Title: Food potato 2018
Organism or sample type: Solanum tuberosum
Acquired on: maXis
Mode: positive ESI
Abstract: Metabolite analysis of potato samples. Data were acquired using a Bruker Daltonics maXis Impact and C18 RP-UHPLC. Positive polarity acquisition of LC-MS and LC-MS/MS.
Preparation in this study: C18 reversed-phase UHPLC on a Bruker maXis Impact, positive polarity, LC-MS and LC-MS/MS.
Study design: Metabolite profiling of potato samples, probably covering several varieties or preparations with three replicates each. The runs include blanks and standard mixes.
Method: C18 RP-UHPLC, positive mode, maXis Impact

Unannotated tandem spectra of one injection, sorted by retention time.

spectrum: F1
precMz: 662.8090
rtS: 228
|m/z|Intensity|
|---:|---:|
|70.064|9|
|84.079|5|
|86.095|5|
|120.078|9|
|129.099|27|
|136.073|5|
|166.083|4|
|173.124|40|
|174.129|3|
|201.117|10|
|226.113|4|
|230.070|5|
|263.133|100|
|264.135|17|
|355.152|3|
|359.111|6|
|391.190|4|
|430.187|5|
|602.232|8|
|635.816|3|
|660.088|4|

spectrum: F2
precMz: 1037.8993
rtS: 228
|m/z|Intensity|
|---:|---:|
|70.064|6|
|110.069|11|
|120.078|11|
|130.062|10|
|159.088|23|
|166.057|7|
|175.104|11|
|176.078|8|
|183.146|9|
|221.098|71|
|222.101|8|
|233.123|7|
|249.093|100|
|250.095|13|
|292.136|8|
|320.129|35|
|435.154|100|
|435.214|6|
|436.158|20|
|532.205|7|
|994.129|7|
|994.378|6|
|1018.890|6|
|1019.144|6|
|1033.395|7|
|1033.641|8|
|1034.141|7|
|1037.897|83|

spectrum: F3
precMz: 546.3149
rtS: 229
|m/z|Intensity|
|---:|---:|
|84.079|11|
|86.095|31|
|120.079|6|
|129.099|36|
|132.098|9|
|136.071|10|
|173.124|100|
|174.129|9|
|197.125|5|
|199.175|6|
|201.120|27|
|202.120|6|
|205.095|5|
|214.151|5|
|228.130|7|
|242.141|7|
|245.181|7|
|250.113|24|
|251.116|5|
|285.151|6|
|292.160|10|
|315.159|20|
|316.165|6|
|389.173|8|
|406.197|8|
|420.218|11|
|516.249|8|
|534.257|12|

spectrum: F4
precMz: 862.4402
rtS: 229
|m/z|Intensity|
|---:|---:|
|116.067|1|
|120.078|1|
|129.098|1|
|263.133|1|
|860.427|1|
|862.440|100|

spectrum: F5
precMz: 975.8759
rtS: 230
|m/z|Intensity|
|---:|---:|
|70.065|10|
|115.085|9|
|120.077|38|
|130.062|26|
|136.072|9|
|141.063|51|
|159.074|66|
|175.103|21|
|183.145|30|
|187.067|52|
|233.122|8|
|261.119|9|
|284.118|14|
|318.139|12|
|435.214|9|
|492.235|7|
|928.857|8|
|929.111|18|
|929.360|23|
|929.610|18|
|929.863|14|
|930.361|7|
|932.351|7|
|956.866|7|
|957.119|10|
|957.370|7|
|971.876|7|
|975.875|100|

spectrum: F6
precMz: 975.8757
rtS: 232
|m/z|Intensity|
|---:|---:|
|70.064|22|
|115.085|16|
|120.077|53|
|129.098|23|
|130.063|43|
|136.072|17|
|141.062|99|
|145.046|17|
|155.080|20|
|159.076|94|
|163.056|24|
|175.105|22|
|183.145|53|
|187.068|100|
|188.067|15|
|211.141|21|
|213.084|15|
|261.120|21|
|271.053|19|
|284.117|21|
|318.139|18|
|325.103|16|
|435.215|16|
|929.367|23|
|929.615|23|
|957.361|21|
|972.477|19|
|975.876|58|

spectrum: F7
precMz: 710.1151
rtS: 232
|m/z|Intensity|
|---:|---:|
|70.064|29|
|86.094|71|
|110.068|91|
|129.099|69|
|169.130|30|
|173.124|25|
|197.123|33|
|201.121|25|
|263.133|100|
|274.098|29|
|300.112|58|
|363.699|43|
|364.201|21|
|371.147|40|
|377.697|78|
|378.198|41|
|425.229|40|
|434.235|47|
|434.744|25|
|454.184|37|
|472.192|35|
|543.294|93|
|543.801|54|
|552.819|60|
|553.319|34|
|585.273|31|
|589.333|24|
|617.325|47|

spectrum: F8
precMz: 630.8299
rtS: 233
|m/z|Intensity|
|---:|---:|
|84.079|7|
|86.095|14|
|120.078|18|
|129.099|31|
|136.073|6|
|157.093|7|
|166.081|24|
|183.143|7|
|185.161|10|
|201.120|11|
|207.107|7|
|244.122|5|
|253.112|24|
|254.115|5|
|293.074|10|
|307.089|14|
|323.084|12|
|325.100|56|
|326.103|7|
|326.163|16|
|351.078|100|
|352.082|16|
|380.102|9|
|448.236|7|
|456.275|5|
|460.165|7|
|486.143|8|
|570.308|11|

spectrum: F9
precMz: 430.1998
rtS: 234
|m/z|Intensity|
|---:|---:|
|84.043|5|
|112.107|7|
|119.042|5|
|120.079|8|
|123.040|100|
|124.044|6|
|129.099|11|
|136.073|7|
|137.058|7|
|145.098|6|
|159.090|7|
|165.050|13|
|187.068|6|
|222.107|62|
|223.111|10|
|249.133|6|
|293.178|25|
|428.304|8|

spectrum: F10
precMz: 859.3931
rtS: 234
|m/z|Intensity|
|---:|---:|
|120.078|8|
|129.099|8|
|136.071|7|
|159.087|6|
|222.107|26|
|271.049|5|
|293.178|19|
|294.179|5|
|300.149|9|
|377.146|5|
|431.187|7|
|457.223|7|
|502.259|5|
|514.278|11|
|530.251|6|
|563.205|9|
|564.213|4|
|613.281|6|
|631.302|6|
|677.338|71|
|678.338|35|
|679.344|6|
|695.346|76|
|696.352|31|
|697.284|5|
|697.350|8|
|712.357|6|
|859.390|100|

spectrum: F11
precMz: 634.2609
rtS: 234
|m/z|Intensity|
|---:|---:|
|84.080|4|
|86.095|6|
|115.084|8|
|120.077|7|
|129.099|15|
|131.115|10|
|136.071|4|
|157.092|11|
|166.081|4|
|201.052|5|
|201.118|6|
|253.111|4|
|265.081|4|
|270.103|4|
|293.076|8|
|307.088|18|
|308.091|5|
|323.086|6|
|325.099|78|
|326.102|16|
|351.076|100|
|352.080|25|
|353.087|5|
|380.106|9|
|460.166|8|
|461.163|3|
|486.140|11|
|487.143|3|

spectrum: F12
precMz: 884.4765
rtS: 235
|m/z|Intensity|
|---:|---:|
|85.027|1|
|114.089|1|
|129.051|2|
|147.061|1|
|253.189|2|
|271.053|1|
|271.199|1|
|396.316|1|
|414.326|2|
|415.328|1|
|866.466|1|
|867.468|1|
|882.495|1|
|884.477|100|

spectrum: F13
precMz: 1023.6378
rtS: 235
|m/z|Intensity|
|---:|---:|
|110.068|18|
|129.098|19|
|130.060|9|
|159.089|23|
|176.077|8|
|183.144|13|
|204.079|11|
|221.098|68|
|226.151|10|
|243.127|8|
|249.091|100|
|250.093|10|
|261.117|9|
|271.054|8|
|281.139|9|
|320.125|30|
|378.190|13|
|435.150|79|
|436.158|21|
|987.366|9|
|1019.134|10|
|1019.387|9|
|1019.491|11|
|1019.641|11|
|1019.884|9|
|1019.997|25|
|1020.497|10|
|1023.639|55|

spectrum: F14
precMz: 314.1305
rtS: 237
|m/z|Intensity|
|---:|---:|
|91.052|4|
|93.069|5|
|103.051|10|
|117.030|19|
|121.061|74|
|122.064|5|
|145.024|83|
|146.027|7|
|149.055|17|
|177.049|100|
|178.054|7|
|314.131|3|

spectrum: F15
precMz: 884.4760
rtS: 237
|m/z|Intensity|
|---:|---:|
|85.027|1|
|114.087|1|
|129.050|2|
|145.044|1|
|147.061|2|
|253.188|3|
|254.190|1|
|271.053|1|
|271.198|2|
|383.321|2|
|396.316|1|
|401.331|1|
|414.325|2|
|415.328|1|
|866.470|1|
|867.468|1|
|882.460|2|
|884.476|100|

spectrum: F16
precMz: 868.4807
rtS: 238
|m/z|Intensity|
|---:|---:|
|85.027|1|
|114.088|1|
|129.051|1|
|147.061|1|
|253.188|3|
|254.190|1|
|271.198|1|
|414.325|1|
|850.470|1|
|851.469|1|
|866.465|6|
|868.480|100|

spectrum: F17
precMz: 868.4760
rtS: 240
|m/z|Intensity|
|---:|---:|
|866.460|7|
|868.477|100|

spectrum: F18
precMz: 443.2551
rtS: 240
|m/z|Intensity|
|---:|---:|
|85.026|5|
|129.051|4|
|398.329|100|
|399.332|33|
|400.335|4|

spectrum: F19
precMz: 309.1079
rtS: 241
|m/z|Intensity|
|---:|---:|
|71.048|14|
|73.028|6|
|75.043|8|
|83.046|9|
|85.026|100|
|87.040|5|
|97.025|7|
|99.041|5|
|101.056|5|
|111.038|10|
|127.033|6|
|129.050|40|
|145.045|5|
|147.060|14|
|171.061|4|

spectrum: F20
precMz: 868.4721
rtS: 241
|m/z|Intensity|
|---:|---:|
|866.456|1|
|868.473|100|

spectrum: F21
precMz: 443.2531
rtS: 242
|m/z|Intensity|
|---:|---:|
|85.026|5|
|129.049|4|
|398.327|100|
|399.330|30|
|400.333|4|

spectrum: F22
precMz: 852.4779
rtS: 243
|m/z|Intensity|
|---:|---:|
|850.463|2|
|852.479|100|

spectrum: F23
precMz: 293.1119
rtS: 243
|m/z|Intensity|
|---:|---:|
|71.047|16|
|81.031|8|
|83.046|25|
|85.026|100|
|95.045|18|
|97.061|7|
|99.040|9|
|101.056|10|
|109.024|7|
|111.039|75|
|112.044|6|
|113.019|10|
|113.057|12|
|121.061|6|
|125.053|10|
|127.035|17|
|129.049|61|
|135.041|10|
|137.054|7|
|139.035|8|
|147.061|11|
|151.071|6|
|153.049|76|
|157.044|16|
|165.048|6|
|171.058|32|
|201.066|8|
|239.083|13|

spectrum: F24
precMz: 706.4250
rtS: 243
|m/z|Intensity|
|---:|---:|
|706.425|100|

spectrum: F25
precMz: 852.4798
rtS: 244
|m/z|Intensity|
|---:|---:|
|852.480|100|
|852.871|3|
|852.972|2|

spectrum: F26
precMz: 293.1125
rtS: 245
|m/z|Intensity|
|---:|---:|
|71.048|14|
|83.048|14|
|85.026|100|
|95.047|8|
|97.063|7|
|99.040|12|
|105.059|5|
|109.026|7|
|111.040|60|
|117.049|7|
|121.062|7|
|123.038|7|
|125.055|9|
|127.034|14|
|129.051|34|
|133.061|8|
|135.037|7|
|137.056|7|
|139.032|7|
|147.060|14|
|153.049|61|
|157.045|10|
|171.058|21|
|179.068|5|
|183.058|7|
|239.081|10|

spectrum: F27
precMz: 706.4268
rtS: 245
|m/z|Intensity|
|---:|---:|
|120.076|2|
|129.098|1|
|321.114|1|
|333.142|1|
|362.193|1|
|704.413|1|
|706.427|100|

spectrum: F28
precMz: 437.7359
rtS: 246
|m/z|Intensity|
|---:|---:|
|71.048|3|
|85.025|8|
|111.039|3|
|129.049|8|
|129.097|3|
|147.062|4|
|398.329|100|
|399.332|31|
|400.336|4|
|437.738|4|

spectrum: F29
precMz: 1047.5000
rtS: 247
|m/z|Intensity|
|---:|---:|
|85.026|14|
|129.050|61|
|145.042|12|
|147.060|60|
|213.156|17|
|253.185|52|
|255.201|16|
|271.197|60|
|272.202|11|
|293.112|17|
|309.109|22|
|381.303|48|
|382.309|11|
|397.298|40|
|399.312|49|
|400.316|13|
|413.290|16|
|415.307|100|
|416.309|24|
|417.317|17|
|575.341|15|
|616.310|18|
|721.393|19|
|867.441|21|
|885.457|39|
|886.454|16|
|1031.509|12|
|1047.504|20|

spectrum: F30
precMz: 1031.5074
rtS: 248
|m/z|Intensity|
|---:|---:|
|85.026|22|
|115.071|11|
|127.034|9|
|129.050|70|
|145.043|13|
|147.060|74|
|167.101|23|
|239.083|13|
|253.187|100|
|254.190|22|
|257.093|12|
|271.197|59|
|272.202|12|
|273.088|10|
|275.104|10|
|283.233|11|
|293.113|17|
|309.108|11|
|379.286|12|
|397.297|30|
|398.300|9|
|415.307|46|
|416.311|15|
|725.349|22|
|869.461|88|
|870.464|42|
|871.465|14|
|1031.508|65|

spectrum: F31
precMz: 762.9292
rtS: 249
|m/z|Intensity|
|---:|---:|
|86.095|49|
|129.097|20|
|141.098|18|
|169.092|45|
|173.123|82|
|174.125|13|
|187.138|42|
|201.117|16|
|215.132|20|
|245.178|42|
|252.126|100|
|253.130|13|
|270.136|70|
|355.221|14|
|365.208|17|
|383.216|19|
|412.279|22|
|469.189|19|
|487.201|14|
|496.298|15|
|514.307|61|
|515.309|23|
|572.286|14|
|631.835|25|
|632.336|17|
|640.848|15|
|641.343|16|
|688.378|16|

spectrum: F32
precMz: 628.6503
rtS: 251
|m/z|Intensity|
|---:|---:|
|84.079|10|
|86.094|19|
|120.076|36|
|129.098|62|
|173.123|100|
|174.125|11|
|201.117|29|
|217.126|46|
|218.141|34|
|219.142|17|
|230.070|15|
|233.155|10|
|240.127|9|
|245.120|74|
|246.124|11|
|247.136|26|
|331.224|10|
|344.186|57|
|345.188|13|
|394.199|9|
|411.237|22|
|411.739|14|
|463.256|13|
|478.287|13|
|491.249|27|
|492.252|10|
|577.350|10|
|602.221|13|

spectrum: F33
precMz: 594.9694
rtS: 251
|m/z|Intensity|
|---:|---:|
|72.079|12|
|84.078|17|
|86.095|31|
|120.077|55|
|129.097|98|
|201.117|14|
|217.127|79|
|218.142|55|
|219.143|35|
|230.068|16|
|233.157|17|
|242.178|12|
|245.119|100|
|246.122|18|
|247.136|44|
|329.136|22|
|331.226|11|
|344.187|75|
|345.189|21|
|394.199|13|
|411.237|25|
|411.739|16|
|458.172|11|
|463.253|18|
|478.287|15|
|491.251|39|
|492.252|19|
|577.350|13|

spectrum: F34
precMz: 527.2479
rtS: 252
|m/z|Intensity|
|---:|---:|
|70.064|8|
|72.079|6|
|86.094|7|
|110.067|30|
|120.076|100|
|121.079|9|
|129.098|10|
|136.070|5|
|149.056|5|
|166.081|39|
|167.082|5|
|173.123|34|
|217.127|20|
|218.130|5|
|237.127|5|
|245.120|11|
|253.085|28|
|265.149|5|
|320.160|5|
|338.173|13|
|368.108|10|
|414.179|7|
|422.191|6|
|422.690|8|
|470.710|5|
|514.226|6|
|514.731|6|
|522.245|8|

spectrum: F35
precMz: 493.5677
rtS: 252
|m/z|Intensity|
|---:|---:|
|84.081|6|
|103.051|6|
|110.067|28|
|120.076|100|
|129.097|8|
|136.070|7|
|166.055|22|
|166.080|41|
|167.057|5|
|167.081|5|
|209.092|5|
|209.133|11|
|217.125|30|
|220.100|18|
|237.126|21|
|238.128|6|
|245.120|17|
|253.090|13|
|352.153|5|
|368.105|8|
|414.180|5|
|414.675|5|
|422.190|8|
|467.183|6|
|471.728|5|
|474.165|8|
|478.213|7|
|489.215|5|

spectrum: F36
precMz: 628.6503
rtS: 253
|m/z|Intensity|
|---:|---:|
|84.079|13|
|86.094|17|
|120.076|33|
|128.103|9|
|129.098|60|
|173.123|100|
|174.126|10|
|201.116|29|
|217.127|45|
|218.142|33|
|219.142|18|
|230.070|18|
|233.158|10|
|245.120|63|
|246.125|9|
|247.136|22|
|344.186|53|
|345.188|12|
|359.108|10|
|411.236|19|
|411.738|12|
|463.256|13|
|478.286|10|
|491.250|27|
|492.252|8|
|577.354|8|
|602.221|13|
|604.328|8|

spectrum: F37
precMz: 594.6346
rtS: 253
|m/z|Intensity|
|---:|---:|
|84.078|15|
|86.094|25|
|120.076|57|
|129.098|86|
|136.072|12|
|201.114|10|
|214.109|13|
|217.126|57|
|218.143|34|
|219.142|26|
|230.072|11|
|233.157|13|
|245.121|100|
|246.124|16|
|247.134|24|
|329.137|15|
|344.186|57|
|345.186|15|
|355.152|9|
|394.198|12|
|410.680|11|
|411.236|21|
|411.738|13|
|463.255|17|
|478.287|11|
|491.250|26|
|492.255|10|
|577.350|13|

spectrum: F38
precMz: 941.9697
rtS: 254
|m/z|Intensity|
|---:|---:|
|894.490|7|
|895.491|4|
|938.479|100|
|939.482|67|
|941.968|6|

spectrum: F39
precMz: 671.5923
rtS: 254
|m/z|Intensity|
|---:|---:|
|84.079|24|
|86.093|18|
|120.077|47|
|129.098|100|
|136.071|62|
|144.072|18|
|172.066|24|
|201.117|21|
|217.126|48|
|218.141|52|
|219.142|22|
|233.154|17|
|237.125|10|
|242.181|11|
|245.121|69|
|247.136|37|
|331.225|10|
|335.124|17|
|344.186|57|
|345.188|11|
|411.239|25|
|411.736|14|
|463.256|14|
|478.284|17|
|491.250|31|
|492.256|13|
|577.351|11|
|604.328|11|

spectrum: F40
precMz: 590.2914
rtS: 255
|m/z|Intensity|
|---:|---:|
|72.080|12|
|84.079|22|
|86.093|22|
|120.077|46|
|129.097|84|
|130.097|13|
|187.100|17|
|201.116|12|
|217.126|52|
|218.144|51|
|219.141|25|
|226.115|15|
|233.156|22|
|242.176|15|
|244.121|18|
|245.120|100|
|246.122|16|
|247.135|39|
|331.226|17|
|344.186|72|
|345.189|19|
|359.144|15|
|411.240|19|
|411.738|12|
|463.257|17|
|474.163|13|
|491.250|32|
|571.185|14|

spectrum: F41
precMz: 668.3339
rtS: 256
|m/z|Intensity|
|---:|---:|
|84.079|26|
|86.094|23|
|120.077|53|
|129.098|100|
|136.071|70|
|144.072|16|
|172.066|33|
|201.118|22|
|217.127|51|
|218.142|65|
|219.143|23|
|233.157|17|
|242.179|15|
|244.122|16|
|245.121|77|
|247.136|33|
|331.224|14|
|335.124|16|
|344.186|65|
|345.190|16|
|394.200|17|
|411.238|24|
|411.737|15|
|463.258|16|
|478.288|18|
|491.250|36|
|492.250|13|
|577.353|15|

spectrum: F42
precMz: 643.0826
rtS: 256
|m/z|Intensity|
|---:|---:|
|84.079|18|
|86.094|17|
|120.076|65|
|129.098|100|
|136.071|53|
|173.122|17|
|193.090|62|
|201.116|16|
|217.125|42|
|218.142|40|
|219.142|21|
|233.157|17|
|235.100|14|
|237.124|13|
|242.179|14|
|245.120|73|
|247.136|35|
|331.226|15|
|344.187|49|
|350.209|13|
|394.201|15|
|411.240|21|
|411.735|15|
|463.256|14|
|478.286|12|
|491.250|26|
|577.354|15|
|634.316|17|

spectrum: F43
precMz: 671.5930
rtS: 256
|m/z|Intensity|
|---:|---:|
|84.078|22|
|86.094|17|
|120.077|59|
|127.045|13|
|129.098|100|
|136.070|67|
|144.072|22|
|172.066|33|
|173.123|12|
|201.116|16|
|217.127|59|
|218.142|54|
|219.143|29|
|226.111|15|
|233.158|15|
|245.121|69|
|246.123|15|
|247.136|29|
|331.223|12|
|335.123|19|
|344.187|59|
|345.188|13|
|411.239|21|
|411.740|16|
|463.257|18|
|478.289|21|
|491.250|36|
|577.352|13|

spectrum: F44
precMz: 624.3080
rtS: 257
|m/z|Intensity|
|---:|---:|
|477.974|4|
|539.990|10|
|557.999|4|
|622.009|100|

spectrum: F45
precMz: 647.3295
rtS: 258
|m/z|Intensity|
|---:|---:|
|70.064|16|
|72.079|15|
|84.079|21|
|86.095|18|
|120.077|100|
|121.079|13|
|129.098|47|
|166.081|52|
|217.126|64|
|225.162|18|
|235.100|19|
|245.120|54|
|265.146|18|
|270.185|14|
|344.187|24|
|369.252|25|
|470.291|22|
|509.262|13|
|541.364|17|
|569.358|29|
|576.788|25|
|577.281|23|
|585.791|80|
|586.291|39|
|586.795|20|
|636.814|16|
|645.330|19|
|645.827|16|

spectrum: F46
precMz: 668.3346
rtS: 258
|m/z|Intensity|
|---:|---:|
|84.078|22|
|86.093|24|
|120.077|39|
|129.098|100|
|136.071|50|
|172.065|28|
|201.117|21|
|217.127|36|
|218.144|54|
|219.143|25|
|226.112|14|
|233.157|18|
|237.126|13|
|245.121|84|
|247.136|26|
|273.078|10|
|335.123|14|
|344.185|49|
|345.188|12|
|359.145|11|
|411.236|20|
|411.739|16|
|412.245|11|
|463.258|11|
|478.286|17|
|491.247|28|
|492.254|12|
|604.334|13|

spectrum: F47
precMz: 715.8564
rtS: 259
|m/z|Intensity|
|---:|---:|
|86.095|16|
|101.067|17|
|118.081|21|
|120.076|96|
|129.097|26|
|136.070|17|
|165.097|23|
|183.105|25|
|229.111|100|
|230.108|19|
|247.122|26|
|258.099|25|
|258.138|17|
|276.125|58|
|326.161|26|
|355.148|14|
|357.166|30|
|358.158|15|
|372.177|28|
|375.176|23|
|398.702|16|
|405.163|16|
|425.222|21|
|455.240|19|
|522.244|14|
|582.309|19|
|592.798|15|
|697.327|37|

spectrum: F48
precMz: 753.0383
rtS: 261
|m/z|Intensity|
|---:|---:|
|70.064|20|
|72.079|21|
|86.093|17|
|120.076|97|
|129.097|39|
|136.071|17|
|166.081|89|
|193.091|46|
|217.126|94|
|218.129|14|
|219.141|16|
|245.120|100|
|246.123|24|
|247.135|13|
|263.095|14|
|265.145|77|
|344.185|46|
|345.189|15|
|474.229|14|
|504.263|14|
|509.261|41|
|686.377|34|
|687.373|20|
|735.353|19|
|744.353|71|
|744.852|55|
|745.352|28|
|745.857|16|

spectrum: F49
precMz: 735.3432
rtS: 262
|m/z|Intensity|
|---:|---:|
|72.079|18|
|86.094|28|
|120.076|40|
|129.098|26|
|166.080|29|
|214.109|15|
|217.126|100|
|218.129|16|
|219.140|13|
|245.120|99|
|246.124|15|
|247.136|23|
|265.145|55|
|316.191|13|
|329.135|17|
|344.185|39|
|458.169|11|
|459.205|14|
|467.223|17|
|473.209|18|
|504.267|12|
|509.259|69|
|510.262|26|
|515.746|12|
|529.741|31|
|530.247|22|
|603.275|12|
|701.289|39|

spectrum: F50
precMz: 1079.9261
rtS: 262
|m/z|Intensity|
|---:|---:|
|70.064|9|
|86.094|18|
|116.067|61|
|120.076|8|
|129.097|6|
|131.077|6|
|136.071|13|
|143.113|12|
|187.138|27|
|217.126|12|
|245.120|12|
|263.129|9|
|360.181|8|
|1050.662|8|
|1050.905|9|
|1051.159|12|
|1051.410|7|
|1051.660|8|
|1072.423|6|
|1072.674|8|
|1072.930|7|
|1073.177|6|
|1074.926|7|
|1075.169|10|
|1075.423|12|
|1075.666|9|
|1075.922|7|
|1079.925|100|

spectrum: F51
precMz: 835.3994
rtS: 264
|m/z|Intensity|
|---:|---:|
|70.064|8|
|72.079|12|
|86.094|12|
|120.077|25|
|129.098|10|
|166.081|17|
|173.123|27|
|183.106|16|
|201.116|33|
|217.127|66|
|218.131|9|
|219.143|9|
|245.120|100|
|246.123|16|
|247.136|10|
|265.145|50|
|282.173|18|
|344.186|51|
|345.190|16|
|509.259|78|
|510.264|37|
|510.738|8|
|529.244|8|
|559.261|11|
|629.800|18|
|630.298|15|
|752.861|9|
|753.367|8|
